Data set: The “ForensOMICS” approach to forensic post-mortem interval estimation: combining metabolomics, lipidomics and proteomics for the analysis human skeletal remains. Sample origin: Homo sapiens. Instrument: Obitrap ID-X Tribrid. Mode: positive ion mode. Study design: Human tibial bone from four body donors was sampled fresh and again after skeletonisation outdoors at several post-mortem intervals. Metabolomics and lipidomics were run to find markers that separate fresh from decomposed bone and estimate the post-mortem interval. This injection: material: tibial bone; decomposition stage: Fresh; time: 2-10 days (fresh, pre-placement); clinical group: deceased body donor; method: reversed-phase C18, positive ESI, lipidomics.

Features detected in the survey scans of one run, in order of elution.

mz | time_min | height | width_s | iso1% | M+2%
415.2552 | 1.65 | 6.0e5 | 4 | - | -
392.1923 | 1.65 | 5.3e5 | 3 | - | -
420.1870 | 1.65 | 4.8e5 | 4 | - | -
533.2345 | 1.65 | 4.3e5 | 3 | - | -
382.2098 | 1.65 | 4.2e5 | 3 | - | -
367.1989 | 1.65 | 4.2e5 | 7 | - | -
673.3296 | 1.65 | 4.0e5 | 4 | - | -
495.2576 | 1.65 | 4.0e5 | 5 | - | -
678.3599 | 1.65 | 3.8e5 | 6 | - | -
465.2467 | 1.65 | 3.8e5 | 6 | - | -
714.3569 | 1.65 | 3.7e5 | 2 | - | -
410.2408 | 1.65 | 3.7e5 | 6 | - | -
653.3649 | 1.65 | 3.4e5 | 4 | - | -
593.3067 | 1.65 | 3.3e5 | 4 | - | -
453.2834 | 1.65 | 2.9e5 | 7 | - | -
489.2449 | 1.66 | 9.3e5 | 4 | - | -
376.1971 | 1.66 | 8.9e5 | 5 | - | -
433.0940 | 1.66 | 8.6e5 | 3 | - | -
517.2398 | 1.66 | 5.8e5 | 4 | - | -
477.2452 | 1.66 | 5.6e5 | 4 | - | -
434.2026 | 1.66 | 5.4e5 | 5 | - | -
475.2657 | 1.66 | 5.2e5 | 6 | - | -
491.2612 | 1.66 | 4.1e5 | 6 | - | -
659.3507 | 1.66 | 3.9e5 | 6 | - | -
546.2661 | 1.66 | 3.8e5 | 4 | - | -
492.2461 | 1.66 | 3.6e5 | 6 | - | -
436.2189 | 1.66 | 3.4e5 | 6 | - | -
509.2724 | 1.66 | 3.4e5 | 7 | - | -
578.2947 | 1.66 | 3.3e5 | 8 | - | -
572.2818 | 1.66 | 3.3e5 | 6 | - | -
657.3351 | 1.66 | 3.1e5 | 6 | - | -
518.2726 | 1.66 | 3.1e5 | 5 | - | -
615.2876 | 1.66 | 2.8e5 | 3 | - | -
571.8581 | 1.66 | 2.7e5 | 6 | - | -
446.2025 | 1.67 | 4.3e5 | 6 | - | -
417.2660 | 1.67 | 3.9e5 | 5 | - | -
505.8196 | 1.67 | 3.6e5 | 5 | - | -
755.4650 | 1.67 | 3.4e5 | 5 | - | -
533.2714 | 1.67 | 3.0e5 | 5 | - | -
525.2892 | 1.68 | 1.4e6 | 2 | - | -
772.4704 | 1.68 | 1.2e6 | 5 | 47 | -
397.2096 | 1.68 | 9.2e5 | 5 | - | -
816.4964 | 1.68 | 9.1e5 | 5 | 50 | -
569.3148 | 1.68 | 8.2e5 | 5 | - | -
409.1852 | 1.68 | 8.0e5 | 3 | - | -
461.2922 | 1.68 | 7.9e5 | 7 | 57 | -
419.1916 | 1.68 | 7.8e5 | 5 | - | -
860.5215 | 1.68 | 7.6e5 | 6 | - | -
497.2375 | 1.68 | 7.4e5 | 3 | - | -
453.3452 | 1.68 | 6.5e5 | 5 | - | -
531.3881 | 1.68 | 6.4e5 | 5 | - | -
613.3405 | 1.68 | 6.3e5 | 5 | - | -
487.3623 | 1.68 | 6.2e5 | 5 | - | -
483.3051 | 1.68 | 6.2e5 | 7 | 76 | -
904.5482 | 1.68 | 5.9e5 | 6 | - | -
657.3686 | 1.68 | 5.8e5 | 4 | - | -
777.4261 | 1.68 | 5.7e5 | 4 | - | -
424.2204 | 1.68 | 5.3e5 | 6 | - | -
447.2344 | 1.68 | 5.3e5 | 5 | - | -
412.2207 | 1.68 | 5.0e5 | 6 | - | -
948.5743 | 1.68 | 5.0e5 | 6 | - | -
733.4550 | 1.68 | 4.7e5 | 6 | 83 | -
503.2613 | 1.68 | 4.7e5 | 5 | - | -
517.2761 | 1.68 | 4.7e5 | 6 | - | -
406.2081 | 1.68 | 4.3e5 | 5 | - | -
630.3238 | 1.68 | 4.3e5 | 5 | - | -
619.4406 | 1.68 | 4.1e5 | 5 | - | -
363.1651 | 1.68 | 4.1e5 | 5 | - | -
631.3205 | 1.68 | 3.8e5 | 6 | - | -
460.2188 | 1.68 | 3.5e5 | 6 | - | -
378.2133 | 1.68 | 3.4e5 | 6 | - | -
404.1923 | 1.68 | 3.4e5 | 6 | - | -
733.3992 | 1.68 | 3.4e5 | 5 | - | -
392.2290 | 1.68 | 3.4e5 | 5 | - | -
542.2689 | 1.68 | 3.4e5 | 4 | - | -
421.1709 | 1.68 | 3.4e5 | 4 | - | -
505.2768 | 1.68 | 3.3e5 | 6 | - | -
865.4773 | 1.68 | 3.2e5 | 3 | - | -
464.2126 | 1.68 | 3.2e5 | 3 | - | -
473.3461 | 1.68 | 3.2e5 | 9 | - | -
361.1864 | 1.68 | 3.2e5 | 5 | - | -
410.2047 | 1.68 | 3.2e5 | 7 | - | -
602.2920 | 1.68 | 3.2e5 | 3 | - | -
700.3758 | 1.68 | 3.0e5 | 4 | - | -
426.2363 | 1.68 | 2.8e5 | 6 | - | -
432.2238 | 1.68 | 2.8e5 | 6 | - | -
640.3916 | 1.69 | 1.2e6 | 5 | 33 | -
728.4444 | 1.69 | 1.1e6 | 5 | 41 | -
439.2789 | 1.69 | 7.3e5 | 6 | - | -
453.2114 | 1.69 | 7.2e5 | 3 | - | -
541.2634 | 1.69 | 4.6e5 | 4 | - | -
377.1814 | 1.69 | 4.5e5 | 7 | - | -
443.3364 | 1.69 | 4.4e5 | 6 | - | -
420.2238 | 1.69 | 3.6e5 | 5 | - | -
448.2187 | 1.69 | 3.6e5 | 6 | - | -
363.2021 | 1.69 | 3.5e5 | 6 | - | -
475.3272 | 1.69 | 3.5e5 | 3 | - | -
685.4213 | 1.69 | 3.5e5 | 5 | - | -
404.2286 | 1.69 | 3.3e5 | 6 | - | -
375.1655 | 1.69 | 3.0e5 | 6 | - | -
602.3287 | 1.69 | 2.9e5 | 4 | - | -
689.4284 | 1.71 | 1.2e6 | 5 | 73 | -
711.4414 | 1.71 | 8.2e5 | 5 | 60 | -
383.2304 | 1.71 | 2.7e5 | 10 | - | -
1096.6637 | 1.72 | 1.6e6 | 3 | 56 | 31
1140.6900 | 1.72 | 1.3e6 | 3 | 54 | 23
684.4179 | 1.72 | 1.1e6 | 6 | - | -
1029.5407 | 1.72 | 8.8e5 | 2 | - | -
596.3656 | 1.72 | 8.6e5 | 5 | - | -
536.3396 | 1.72 | 8.5e5 | 7 | - | -
1184.7160 | 1.72 | 8.1e5 | 3 | 87 | -
1073.5667 | 1.72 | 6.7e5 | 3 | 59 | -
1117.5919 | 1.72 | 6.2e5 | 3 | - | -
1057.5940 | 1.72 | 5.8e5 | 2 | 50 | -
355.1988 | 1.72 | 5.6e5 | 7 | - | -
575.4144 | 1.72 | 4.9e5 | 6 | - | -
1161.6198 | 1.72 | 4.5e5 | 3 | - | -
661.3268 | 1.72 | 3.9e5 | 6 | - | -
690.4316 | 1.72 | 3.4e5 | 7 | - | -
405.2125 | 1.72 | 2.8e5 | 6 | - | -
985.5142 | 1.73 | 5.2e5 | 4 | - | -
552.3395 | 1.73 | 5.0e5 | 5 | 37 | -
399.3097 | 1.73 | 3.3e5 | 7 | - | -
966.5921 | 1.73 | 3.0e5 | 7 | - | -
474.2351 | 1.73 | 2.7e5 | 5 | - | -
763.4728 | 1.76 | 4.7e5 | 10 | 93 | -
720.4498 | 1.77 | 4.2e5 | 7 | - | -
741.4597 | 1.78 | 7.7e5 | 6 | 79 | -
719.4464 | 1.79 | 9.9e5 | 8 | 83 | -
460.7843 | 1.79 | 3.4e5 | 5 | - | -
447.2842 | 1.79 | 1.7e6 | 7 | 56 | -
697.4332 | 1.79 | 1.7e6 | 6 | 62 | -
853.4354 | 1.79 | 1.4e6 | 3 | 26 | -
765.3836 | 1.79 | 1.4e6 | 3 | 44 | -
897.4613 | 1.79 | 1.1e6 | 3 | 32 | -
809.4096 | 1.79 | 1.1e6 | 3 | 39 | -
941.4877 | 1.79 | 8.9e5 | 3 | - | -
721.3575 | 1.79 | 7.8e5 | 6 | 44 | -
591.3885 | 1.79 | 5.1e5 | 9 | - | -
583.4106 | 1.79 | 5.1e5 | 3 | - | -
677.3313 | 1.79 | 4.5e5 | 5 | 40 | -
793.4354 | 1.79 | 4.5e5 | 4 | - | -
705.3833 | 1.79 | 4.3e5 | 3 | - | -
438.7708 | 1.79 | 4.2e5 | 4 | - | -
568.4012 | 1.79 | 3.8e5 | 3 | - | -
727.0261 | 1.79 | 3.7e5 | 3 | - | -
749.4095 | 1.79 | 3.7e5 | 7 | - | -
1133.6028 | 1.79 | 3.7e5 | 4 | - | -
665.4245 | 1.79 | 3.4e5 | 7 | - | -
837.4609 | 1.79 | 3.3e5 | 4 | - | -
888.1120 | 1.79 | 3.0e5 | 6 | - | -
709.4507 | 1.79 | 2.8e5 | 5 | - | -
723.4671 | 1.79 | 2.8e5 | 11 | - | -
588.8722 | 1.80 | 2.8e5 | 6 | - | -
749.4641 | 1.81 | 4.6e5 | 10 | 40 | -
500.3808 | 1.81 | 3.2e5 | 16 | - | -
1112.6739 | 1.84 | 1.7e6 | 6 | 63 | 28
1156.6998 | 1.84 | 1.2e6 | 6 | 67 | 21
771.4776 | 1.84 | 4.8e5 | 8 | 77 | -
1089.5761 | 1.84 | 4.6e5 | 6 | - | -
353.2312 | 1.84 | 4.6e5 | 7 | - | -
633.3048 | 1.84 | 4.4e5 | 6 | - | -
443.2344 | 1.84 | 3.5e5 | 3 | - | -
793.4911 | 1.84 | 3.0e5 | 6 | - | -
654.9115 | 1.84 | 3.0e5 | 8 | - | -
568.3490 | 1.85 | 1.7e6 | 6 | 31 | -
432.2393 | 1.85 | 4.4e5 | 7 | 45 | -
1001.5235 | 1.85 | 4.2e5 | 4 | 52 | -
957.4985 | 1.85 | 4.2e5 | 4 | 51 | -
635.4151 | 1.85 | 3.9e5 | 8 | - | -
1045.5504 | 1.85 | 3.4e5 | 4 | 64 | -
679.4413 | 1.85 | 3.0e5 | 7 | - | -
524.3231 | 1.86 | 8.0e5 | 8 | 41 | -
749.9661 | 1.86 | 3.6e5 | 8 | - | -
549.0633 | 1.87 | 2.9e5 | 9 | - | -
705.4383 | 1.89 | 7.3e5 | 10 | 118 | -
409.2577 | 1.89 | 2.9e5 | 9 | - | -
477.3024 | 1.90 | 1.1e6 | 5 | 63 | -
727.4517 | 1.90 | 6.7e5 | 10 | 77 | -
607.4305 | 1.90 | 6.1e5 | 3 | - | -
357.1483 | 1.90 | 5.0e5 | 5 | - | -
432.3333 | 1.90 | 3.4e5 | 7 | - | -
661.4125 | 1.92 | 1.5e6 | 7 | 78 | -
437.3751 | 1.92 | 1.3e6 | 5 | - | -
683.4252 | 1.92 | 1.2e6 | 8 | 83 | -
480.2971 | 1.92 | 4.7e5 | 6 | - | -
459.3571 | 1.92 | 4.4e5 | 3 | 30 | -
398.2914 | 1.92 | 3.2e5 | 7 | - | -
436.2711 | 1.92 | 2.9e5 | 5 | - | -
1172.7106 | 1.93 | 8.0e5 | 4 | 68 | 27
408.3699 | 1.94 | 1.1e6 | 9 | 27 | -
452.3962 | 1.94 | 9.9e5 | 9 | 32 | -
1128.6846 | 1.94 | 9.3e5 | 6 | 75 | -
364.3434 | 1.94 | 6.6e5 | 8 | 21 | -
380.3387 | 1.94 | 6.5e5 | 9 | 22 | -
533.3854 | 1.94 | 3.5e5 | 7 | - | -
488.3266 | 1.94 | 3.0e5 | 5 | - | -
489.3591 | 1.94 | 2.8e5 | 5 | - | -
358.2965 | 1.95 | 1.8e6 | 9 | 24 | -
395.3642 | 1.97 | 4.5e5 | 6 | - | -
